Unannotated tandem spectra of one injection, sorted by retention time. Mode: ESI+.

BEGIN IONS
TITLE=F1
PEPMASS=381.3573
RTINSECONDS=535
81.0720 223
95.0884 191
105.0723 184
107.0876 296
109.1031 248
117.0728 253
119.0859 265
123.1201 171
131.0873 301
133.1033 518
135.1187 161
145.1039 963
146.1075 170
147.1190 646
157.1048 226
159.1196 999
161.1354 148
173.1370 247
185.1353 175
199.1514 183
366.3762 194
381.3562 891
END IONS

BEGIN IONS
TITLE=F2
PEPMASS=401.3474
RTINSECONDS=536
95.0874 131
109.1030 118
121.1015 84
123.1199 73
131.0835 64
133.1052 61
135.1198 136
147.1188 145
149.1364 78
157.1049 109
159.1189 241
161.1364 86
175.1137 146
199.1509 65
213.1678 79
291.2714 138
365.3279 156
381.3595 113
383.3389 224
384.3373 82
399.3139 450
401.3481 999
END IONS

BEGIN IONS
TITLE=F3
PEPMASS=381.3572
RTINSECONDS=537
81.0726 175
91.0568 125
95.0875 279
97.1031 149
105.0723 273
107.0872 207
109.1037 243
119.0873 261
121.1028 120
131.0879 311
133.1037 446
135.1190 153
143.0886 134
145.1036 999
147.1195 537
157.1028 238
159.1192 767
161.1372 194
173.1357 218
199.1523 291
213.1640 149
381.3566 642
END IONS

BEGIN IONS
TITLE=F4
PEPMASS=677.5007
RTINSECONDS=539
87.0471 56
99.0804 48
108.0880 123
115.0765 113
117.0723 21
117.0922 148
137.1097 41
157.1255 112
175.1356 92
233.1779 64
291.2164 35
309.2332 19
337.1102 445
338.1117 102
365.1409 999
366.1441 201
367.1404 34
367.2773 21
674.4875 80
674.9568 26
675.4589 126
675.9534 29
END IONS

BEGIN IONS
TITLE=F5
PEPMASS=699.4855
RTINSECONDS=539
117.0923 10
157.1071 11
183.2181 7
186.1310 12
255.1629 9
331.2129 9
349.1910 28
368.3925 12
386.4064 7
387.4007 8
390.2621 7
401.2334 15
447.3017 20
459.3308 9
505.3341 8
563.3780 13
621.4086 9
679.4612 11
696.4670 21
696.9711 11
697.4732 30
699.4843 999
END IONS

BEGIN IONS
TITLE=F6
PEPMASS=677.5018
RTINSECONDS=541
79.0675 46
87.0459 97
99.0819 71
108.0883 126
115.0763 151
117.0930 139
137.1091 68
157.1245 126
175.1354 141
215.1674 35
233.1759 39
243.1014 30
337.1099 660
338.1130 113
365.1404 999
366.1456 234
674.4502 69
674.4916 57
674.9466 45
675.4588 78
675.4892 90
675.9427 27
END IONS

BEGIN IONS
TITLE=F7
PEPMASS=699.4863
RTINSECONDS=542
105.0721 18
117.0934 19
131.0862 25
349.1874 33
355.3055 73
367.3040 20
368.3910 32
384.3313 611
385.3360 119
386.3452 20
386.4055 40
401.2419 22
401.3579 294
402.3627 71
509.3945 18
665.6037 234
666.6111 60
696.4794 29
697.4720 31
697.5276 33
697.9796 20
699.4845 999
END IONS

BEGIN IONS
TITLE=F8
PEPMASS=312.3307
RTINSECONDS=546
88.0761 20
102.0926 34
105.0358 108
116.1151 18
116.9748 17
130.1242 23
149.0616 311
158.1597 18
214.2198 21
228.2424 19
312.3302 999
END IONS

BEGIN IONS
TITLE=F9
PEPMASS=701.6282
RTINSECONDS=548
131.0912 63
211.0237 48
349.1900 98
355.3045 83
365.1379 61
367.3013 45
368.3928 164
384.3298 999
385.3353 416
386.4087 132
387.4077 53
401.2375 43
401.3602 588
402.3611 114
417.3538 45
665.6038 344
666.6058 240
681.6035 42
698.4781 707
698.9754 397
699.4824 613
699.9861 430
END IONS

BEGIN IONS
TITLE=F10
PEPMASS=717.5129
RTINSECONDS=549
99.0800 96
117.0929 547
157.1055 147
175.1366 320
184.0767 999
186.1290 213
233.1790 122
313.2064 145
331.2153 189
389.2556 512
447.2984 366
503.3276 123
505.3408 279
563.3805 324
564.3893 145
621.4208 197
622.4175 119
679.4629 215
680.4581 116
714.5510 134
715.4872 221
715.5416 478
END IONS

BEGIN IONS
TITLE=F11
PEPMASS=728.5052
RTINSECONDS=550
117.0939 16
175.1357 8
186.1269 10
295.0176 13
313.0213 11
313.2035 8
368.3965 12
386.4057 29
389.2567 8
447.2946 11
505.3357 16
563.3853 16
621.4213 9
724.9808 39
725.4828 43
725.5592 27
725.9783 7
726.0178 7
726.1796 15
726.4217 8
726.5032 17
728.5051 999
END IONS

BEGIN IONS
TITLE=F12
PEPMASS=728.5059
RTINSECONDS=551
117.0940 19
157.1028 7
175.1353 12
233.1780 9
313.0335 8
313.2046 10
331.2140 8
368.3932 10
386.4036 16
389.2561 15
447.3025 15
448.3013 7
505.3389 8
563.3768 10
621.4299 18
724.9764 23
725.4040 23
725.4948 34
725.5522 24
725.9767 10
726.5632 12
728.5057 999
END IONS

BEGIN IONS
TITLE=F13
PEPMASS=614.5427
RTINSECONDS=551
97.1032 197
109.0997 117
123.1200 173
137.1346 160
235.2444 206
253.2545 286
261.1333 267
262.2564 422
263.2412 335
280.2666 999
281.2699 264
298.2799 325
299.2786 114
312.2555 124
340.2886 466
341.2897 115
560.5112 329
561.5167 120
578.5227 296
579.5284 129
611.4525 269
612.4670 137
END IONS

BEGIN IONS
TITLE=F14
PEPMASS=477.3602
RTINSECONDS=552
251.0493 68
307.1109 76
308.1173 35
363.1773 55
477.3594 999
END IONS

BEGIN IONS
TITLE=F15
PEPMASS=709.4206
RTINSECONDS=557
87.0445 39
108.0874 62
115.0762 39
117.0933 64
157.1220 42
175.1349 46
227.1311 28
233.1773 37
365.1413 556
366.1453 108
521.2014 30
577.2678 46
579.2855 62
651.3412 160
652.3444 58
653.3616 96
654.3621 34
706.4756 115
706.9752 57
707.4060 988
707.4971 133
709.4222 999
END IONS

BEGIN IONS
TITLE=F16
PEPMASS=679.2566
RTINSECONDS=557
101.0642 15
124.9999 27
163.0812 14
184.0760 507
185.0790 72
337.1085 383
338.1130 120
339.1078 22
365.0452 12
365.1406 999
366.1452 163
367.1416 24
381.3919 17
423.3586 16
645.6323 18
675.5438 13
676.4512 21
676.5479 16
676.9548 13
677.4547 52
END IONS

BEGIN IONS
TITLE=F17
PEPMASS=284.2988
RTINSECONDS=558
69.0722 25
70.0668 42
83.0881 48
84.0818 70
97.1034 41
115.9670 52
192.8737 31
210.8895 55
211.8856 21
212.8809 22
220.8731 21
228.8992 100
229.8975 26
230.8866 31
233.9052 31
238.8852 53
246.9109 35
251.9152 23
256.8925 20
266.2871 150
267.2898 19
284.2998 999
END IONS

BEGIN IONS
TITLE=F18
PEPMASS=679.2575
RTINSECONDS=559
101.0600 15
184.0762 563
185.0778 84
186.0827 13
337.1092 473
338.1135 103
339.1134 13
365.1407 999
366.1421 228
367.1493 38
381.3885 18
423.3658 17
676.4597 15
677.4146 31
677.4810 57
END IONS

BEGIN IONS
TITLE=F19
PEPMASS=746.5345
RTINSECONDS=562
99.0814 219
117.0927 647
157.1075 278
157.1217 268
175.1350 598
186.1252 259
233.1765 308
313.2022 226
331.2137 297
371.2417 192
389.2570 717
390.2591 146
447.2994 999
448.2996 215
505.3405 575
506.3394 171
563.3794 681
564.3787 184
621.4255 488
622.4305 167
679.4683 448
737.5137 331
END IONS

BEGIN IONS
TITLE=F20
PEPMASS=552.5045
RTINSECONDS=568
60.0470 48
95.0873 35
97.1014 37
109.0662 39
238.2580 83
250.2564 173
252.2718 94
262.2568 259
263.2415 250
264.2453 82
266.2519 55
268.2681 85
280.2673 999
281.2700 192
282.2801 59
296.2599 34
298.2777 231
299.2783 71
314.2715 57
534.4961 66
535.4969 46
550.6328 102
END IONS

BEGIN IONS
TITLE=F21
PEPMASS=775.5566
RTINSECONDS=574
115.0779 213
117.0933 982
157.1061 461
175.1356 781
186.1267 391
233.1779 422
313.2036 424
331.2133 357
389.2561 924
390.2578 217
447.2968 999
448.3005 302
505.3376 852
506.3434 230
563.3815 901
564.3843 260
621.4269 782
622.4220 246
679.4653 569
680.4653 232
737.5073 405
738.5175 229
END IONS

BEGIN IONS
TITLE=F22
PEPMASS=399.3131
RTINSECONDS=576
115.9643 110
116.9779 52
117.9601 88
133.1013 59
350.3736 52
362.3853 61
380.3917 244
397.2932 93
399.3114 999
END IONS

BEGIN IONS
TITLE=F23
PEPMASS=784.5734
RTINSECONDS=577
115.0767 458
117.0926 827
157.1046 468
175.1366 458
186.1275 399
233.1807 395
313.2015 372
331.2181 259
387.2432 324
389.2557 683
390.2614 284
447.2958 790
448.2886 295
505.3403 999
506.3416 293
563.3810 516
621.4233 612
679.4522 309
679.4798 316
737.5043 303
782.5815 437
784.5641 336
END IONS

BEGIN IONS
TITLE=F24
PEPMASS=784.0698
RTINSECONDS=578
108.0890 285
115.0776 745
117.0904 999
175.1321 740
186.1243 606
215.1492 271
233.1763 443
313.2004 329
337.1076 288
371.2445 262
389.2553 728
447.2938 504
505.3406 946
506.3476 492
563.3727 419
619.4065 303
621.4246 338
622.4313 309
679.4720 586
737.5161 315
738.5145 317
781.5770 387
END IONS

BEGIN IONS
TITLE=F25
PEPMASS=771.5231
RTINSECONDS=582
115.0779 139
117.0926 97
157.1238 54
173.1172 51
175.1374 100
233.1772 79
313.2026 37
387.2362 84
389.2556 82
445.2812 40
447.2978 148
503.3293 43
504.3282 39
505.3396 101
563.3808 136
564.3844 45
621.4235 85
679.4655 103
735.4966 39
737.5043 54
769.5920 71
771.5238 999
END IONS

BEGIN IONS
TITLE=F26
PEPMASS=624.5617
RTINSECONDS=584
393.9738 19
413.9817 13
415.9756 14
455.9920 19
475.9982 22
477.9934 40
540.0099 111
541.0131 14
558.0216 39
622.0339 999
623.0366 172
END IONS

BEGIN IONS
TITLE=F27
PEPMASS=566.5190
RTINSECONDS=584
238.2573 119
249.2207 136
252.2714 334
262.2542 189
263.2407 185
264.2715 986
266.2505 543
267.2525 128
280.2676 797
281.2686 237
282.2830 999
283.2868 140
284.2621 213
294.2831 462
295.2867 125
298.2791 231
299.3103 170
310.3147 640
311.3178 159
327.3407 145
504.4804 201
548.5063 120
END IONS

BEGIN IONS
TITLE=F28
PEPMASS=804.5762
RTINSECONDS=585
99.0829 243
115.0773 352
117.0925 549
157.1060 364
175.1349 759
186.1254 284
233.1781 360
313.2021 218
331.2097 332
389.2548 679
447.2973 999
448.3027 291
505.3403 720
506.3403 211
561.3611 210
563.3798 763
564.3829 238
621.4209 640
679.4652 656
680.4730 327
737.5077 460
795.5538 359
END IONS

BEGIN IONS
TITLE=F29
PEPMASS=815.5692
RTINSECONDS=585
99.0819 8
115.0774 8
117.0927 21
175.1333 15
186.1255 10
215.1505 9
233.1751 7
313.2033 12
331.2160 9
389.2556 28
447.2939 15
448.2980 7
505.3493 18
563.3790 15
621.4279 13
622.4246 6
634.5724 10
679.4673 21
737.5133 7
795.5570 13
813.5899 8
815.5681 999
END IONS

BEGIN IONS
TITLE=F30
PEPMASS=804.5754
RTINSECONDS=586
99.0826 319
115.0764 281
117.0926 688
157.1049 418
157.1222 237
175.1354 567
186.1270 364
233.1788 279
313.2014 247
331.2125 245
389.2561 918
447.2978 999
505.3412 836
563.3834 694
564.3813 238
619.4109 238
621.4266 754
622.4333 224
679.4646 627
737.5109 522
738.5127 254
795.5480 334
END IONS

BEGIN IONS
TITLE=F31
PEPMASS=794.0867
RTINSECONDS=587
87.0457 328
99.0818 420
101.0977 122
108.0876 911
115.0768 493
117.0924 999
118.0937 79
137.1072 390
157.1243 541
159.1426 78
166.1306 270
173.1203 69
175.1357 899
176.1375 104
195.1509 88
204.1550 111
233.1778 639
291.2204 191
309.2276 104
367.2713 128
425.3135 147
483.3575 76
END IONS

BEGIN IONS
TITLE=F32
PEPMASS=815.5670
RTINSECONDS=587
115.0773 12
117.0935 11
157.1241 7
175.1319 12
186.1271 10
313.1996 5
331.2119 7
337.1062 5
389.2538 15
447.2954 19
505.3429 20
506.3574 7
563.3774 15
621.4235 19
634.5867 7
679.4603 20
680.4675 7
737.5090 16
738.5139 6
795.5529 10
815.5667 999
END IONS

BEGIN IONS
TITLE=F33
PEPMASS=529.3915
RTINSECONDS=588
87.0436 231
117.0923 504
252.2757 257
253.2772 212
264.2706 999
265.2750 208
282.2818 287
527.4386 180
END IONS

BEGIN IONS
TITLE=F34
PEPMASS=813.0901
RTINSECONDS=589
99.0819 501
117.0938 414
157.1260 330
175.1338 396
186.1284 280
215.1503 401
233.1735 401
389.2564 837
447.3009 939
503.3277 291
505.3358 999
561.3646 346
563.3835 820
564.3829 262
621.4252 829
634.5807 299
635.5785 304
652.5880 372
679.4697 624
680.4762 257
737.5103 661
795.5486 299
END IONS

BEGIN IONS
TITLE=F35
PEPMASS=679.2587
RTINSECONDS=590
184.0743 52
337.1091 479
338.1122 92
365.1400 999
366.1439 270
367.1449 27
676.4766 15
677.4106 47
677.4690 36
END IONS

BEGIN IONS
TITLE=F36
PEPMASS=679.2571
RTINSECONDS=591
184.0770 42
337.1083 518
338.1127 109
339.1130 18
365.1395 999
366.1418 228
367.1429 27
423.3639 17
676.4526 19
677.3848 17
677.4233 30
677.4562 29
END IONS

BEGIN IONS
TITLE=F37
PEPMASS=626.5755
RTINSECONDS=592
280.2685 23
308.2969 13
353.9568 13
393.9762 18
394.9753 15
411.3651 19
413.9833 16
414.9758 16
415.9781 15
456.9932 19
476.9982 23
477.9947 25
478.9977 43
540.0107 36
541.0128 117
542.0132 24
559.0248 40
622.0314 35
623.0363 999
623.3815 16
624.0399 387
625.0462 50
END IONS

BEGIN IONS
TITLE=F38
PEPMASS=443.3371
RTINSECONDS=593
367.3321 52
389.1724 73
441.3280 110
443.3393 999
END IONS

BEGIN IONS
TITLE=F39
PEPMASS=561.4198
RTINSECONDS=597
117.0934 53
175.1383 50
186.1243 62
262.2588 52
280.2637 50
282.2833 62
310.3161 48
327.3396 41
331.2133 65
351.2290 53
380.2471 47
389.2518 57
390.2609 40
409.2715 83
438.2957 58
438.7997 42
447.2997 101
448.3015 40
467.8110 45
496.3278 63
559.3856 74
561.4140 999
END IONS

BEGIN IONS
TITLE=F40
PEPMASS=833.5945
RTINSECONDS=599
115.0773 333
117.0931 849
157.1056 324
157.1245 295
175.1360 527
186.1247 344
233.1753 459
331.2105 280
389.2550 775
447.2968 976
448.3004 255
505.3401 737
506.3434 274
561.3648 240
563.3809 999
621.4247 881
622.4235 343
679.4675 687
680.4672 303
737.5086 430
738.5101 306
795.5544 340
END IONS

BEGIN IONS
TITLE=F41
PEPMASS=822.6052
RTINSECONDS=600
59.0521 106
87.0455 271
99.0814 250
108.0876 787
115.0770 584
117.0914 840
137.1084 380
157.1247 498
159.1394 110
166.1302 215
175.1354 999
176.1425 74
204.1541 78
224.1728 86
233.1776 410
251.1930 75
291.2226 131
309.2306 81
349.2610 78
367.2701 173
425.3128 98
483.3546 77
END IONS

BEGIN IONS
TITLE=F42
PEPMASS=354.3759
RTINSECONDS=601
116.1095 27
354.3767 999
END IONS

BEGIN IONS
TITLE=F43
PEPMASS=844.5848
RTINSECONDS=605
117.0937 34
157.1253 37
447.2995 28
505.3372 45
563.3754 48
621.4165 28
737.5097 34
795.5503 29
844.5853 999
END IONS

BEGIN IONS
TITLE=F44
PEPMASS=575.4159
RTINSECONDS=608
87.0450 118
108.0880 315
115.0773 158
117.0929 273
137.1076 159
166.1292 86
175.1346 167
233.1754 106
264.2712 178
272.2605 100
282.2822 326
283.2923 90
300.2911 227
337.1098 114
389.2510 177
447.2971 192
505.3384 87
554.5164 229
563.3790 142
572.0395 92
573.3988 209
575.4184 999
END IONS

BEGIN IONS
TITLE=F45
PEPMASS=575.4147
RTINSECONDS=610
99.0820 186
108.0868 569
115.0763 131
117.0930 298
137.1087 177
157.1265 228
166.1326 124
175.1346 344
195.1503 142
233.1786 175
282.2820 267
300.2914 177
389.2571 298
445.2846 120
447.2986 316
448.3009 125
505.3380 215
554.5142 183
555.5189 143
563.3766 244
573.4047 263
575.4218 999
END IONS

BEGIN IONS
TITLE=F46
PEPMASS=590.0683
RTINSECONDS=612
117.0912 37
156.0840 33
174.0768 32
175.0717 20
203.0968 54
204.0928 26
232.1167 61
247.0502 19
249.0670 38
251.0684 21
261.1357 42
289.1030 21
307.0973 32
309.1031 33
447.2947 25
481.2322 29
505.3303 23
539.2758 23
559.0215 19
590.0678 999
END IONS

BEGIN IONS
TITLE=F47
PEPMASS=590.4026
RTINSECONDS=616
117.0922 44
154.0594 33
174.0754 46
175.0740 33
203.0949 33
211.0318 30
249.0663 36
251.0682 24
280.2653 24
291.1551 26
296.2995 27
308.2966 38
447.2921 31
505.3380 50
559.0228 25
569.5342 42
588.3874 25
590.4029 999
END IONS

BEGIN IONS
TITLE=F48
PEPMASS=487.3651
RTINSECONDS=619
485.3489 206
487.3641 999
END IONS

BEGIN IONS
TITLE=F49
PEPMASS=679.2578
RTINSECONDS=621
337.1072 436
338.1125 102
339.1163 22
365.1403 999
366.1435 154
367.1585 21
676.4880 25
676.9820 20
677.4121 39
677.5333 44
END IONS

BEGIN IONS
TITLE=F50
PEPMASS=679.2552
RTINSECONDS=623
337.1078 410
338.1122 76
365.0765 22
365.1383 999
366.1428 255
367.1476 31
677.4096 26
677.5312 38
END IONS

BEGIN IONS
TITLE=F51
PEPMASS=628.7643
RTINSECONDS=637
115.0742 17
117.0931 25
155.0782 26
174.0762 36
175.1333 29
186.1262 22
203.0960 28
204.0923 22
232.1171 51
233.1134 18
249.0638 30
262.1348 17
317.1737 42
409.2646 22
447.2968 41
496.3369 19
505.3376 20
563.3738 23
621.4282 35
625.4984 21
626.5047 20
628.7634 999
END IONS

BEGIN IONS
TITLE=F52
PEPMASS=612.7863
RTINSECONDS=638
87.0446 433
99.0814 269
108.0867 999
115.0758 324
117.0924 628
137.1077 302
157.1214 395
166.1297 248
175.1356 435
186.1255 143
195.1506 133
233.1794 286
255.1590 143
313.2027 193
331.2103 179
389.2530 462
429.2850 122
447.2993 501
448.3010 158
505.3353 473
563.3774 319
564.3836 161
END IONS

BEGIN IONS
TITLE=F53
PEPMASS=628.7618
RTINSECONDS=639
115.0766 18
117.0931 24
155.0815 33
174.0733 48
175.1391 19
203.0929 25
204.0920 24
232.1156 46
233.1123 19
249.0617 17
365.1548 20
371.2449 20
389.2542 28
409.2660 18
438.2875 24
447.2901 30
505.3363 42
563.3879 21
597.3186 20
621.4164 32
625.5038 33
628.7620 999
END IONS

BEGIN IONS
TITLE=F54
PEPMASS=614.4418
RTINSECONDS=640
59.0516 170
87.0457 315
99.0813 263
108.0867 999
115.0765 478
117.0920 784
137.1087 496
157.1227 494
166.1294 298
175.1350 642
186.1289 148
195.1509 169
233.1754 282
331.2139 253
389.2535 499
447.2973 647
448.2963 234
487.3256 157
505.3363 509
506.3384 182
563.3790 446
564.3815 164
END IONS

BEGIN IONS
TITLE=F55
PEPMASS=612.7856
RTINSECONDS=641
81.0314 105
87.0448 276
99.0802 214
108.0868 999
115.0755 277
117.0922 690
137.1089 397
157.1252 507
166.1297 378
175.1341 433
186.1249 105
215.1625 107
233.1774 294
313.2045 199
331.2121 189
371.2388 122
389.2506 330
429.2852 146
447.2959 491
505.3340 466
506.3385 125
563.3830 257
END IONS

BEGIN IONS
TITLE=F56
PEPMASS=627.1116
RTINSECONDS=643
117.0910 32
174.0742 48
175.1380 25
203.0953 55
232.1161 84
261.1358 41
389.2541 25
415.9881 23
447.2941 32
477.9972 55
480.0039 35
496.3255 29
540.0142 26
541.0101 42
542.0150 106
560.0226 36
563.3703 31
621.4172 24
623.0354 86
624.0372 999
624.3865 36
625.0416 161
END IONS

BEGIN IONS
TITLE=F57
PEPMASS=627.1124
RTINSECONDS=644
117.0929 25
155.0772 22
174.0740 21
203.0953 29
204.0904 20
232.1154 37
249.0684 26
261.1418 22
380.2516 20
478.0028 30
505.3392 22
539.2719 20
540.0077 18
541.0059 30
542.0211 67
560.0278 25
563.3823 25
623.0321 85
623.9067 18
624.0359 999
624.3815 30
625.0405 163
END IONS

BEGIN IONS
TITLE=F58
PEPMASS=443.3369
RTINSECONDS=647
441.3163 102
443.3355 999
END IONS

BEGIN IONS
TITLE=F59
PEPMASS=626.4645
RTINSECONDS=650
87.0472 10
115.0761 12
117.0921 27
175.1342 15
331.9558 11
393.9720 13
394.9783 17
416.9766 12
456.9906 17
475.9947 11
477.0002 24
477.9893 17
478.9949 32
540.0068 23
541.0117 113
542.0155 21
559.0221 33
622.0278 26
622.9231 14
623.0338 999
623.3751 16
624.0366 252
END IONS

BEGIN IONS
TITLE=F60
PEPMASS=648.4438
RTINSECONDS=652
117.0926 20
157.1050 17
174.0748 41
175.1367 18
203.0928 18
204.0948 18
215.1458 24
337.1058 84
342.2277 17
380.2502 32
389.2647 15
409.2690 33
438.2960 30
447.2960 29
467.3127 22
496.3291 27
505.3401 22
525.3528 19
554.3806 19
563.3773 44
621.4132 31
648.4423 999
END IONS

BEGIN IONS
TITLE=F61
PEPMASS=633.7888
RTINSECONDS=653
87.0442 327
99.0814 367
108.0869 999
115.0769 319
117.0917 744
137.1066 305
157.1231 395
166.1306 244
175.1346 566
195.1494 128
233.1789 367
313.2011 185
331.2111 153
389.2558 405
447.2918 501
448.2915 134
505.3427 311
506.3456 153
563.3815 322
564.3776 138
621.4238 193
622.4212 126
END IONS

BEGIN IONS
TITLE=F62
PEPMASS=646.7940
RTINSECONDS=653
117.0925 559
155.0786 350
174.0745 458
175.1378 413
203.0941 401
232.1145 522
233.1119 462
290.1595 386
337.1093 999
389.2518 598
409.2643 423
438.2879 701
447.2989 598
448.2978 384
467.3170 417
467.8083 314
496.3304 356
505.3324 584
506.3502 296
525.3583 495
563.3817 613
621.4224 647
END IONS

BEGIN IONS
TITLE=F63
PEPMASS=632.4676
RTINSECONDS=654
81.0315 139
87.0449 481
99.0818 267
108.0870 999
115.0777 352
117.0928 582
137.1083 468
157.1256 397
166.1303 346
175.1352 423
186.1261 129
233.1740 278
313.1987 123
331.2167 128
389.2538 441
390.2561 134
447.2973 424
505.3386 457
545.3646 120
563.3793 330
621.4244 274
622.4267 146
END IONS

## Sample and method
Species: Homo sapiens
Mass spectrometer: maXis
Preparation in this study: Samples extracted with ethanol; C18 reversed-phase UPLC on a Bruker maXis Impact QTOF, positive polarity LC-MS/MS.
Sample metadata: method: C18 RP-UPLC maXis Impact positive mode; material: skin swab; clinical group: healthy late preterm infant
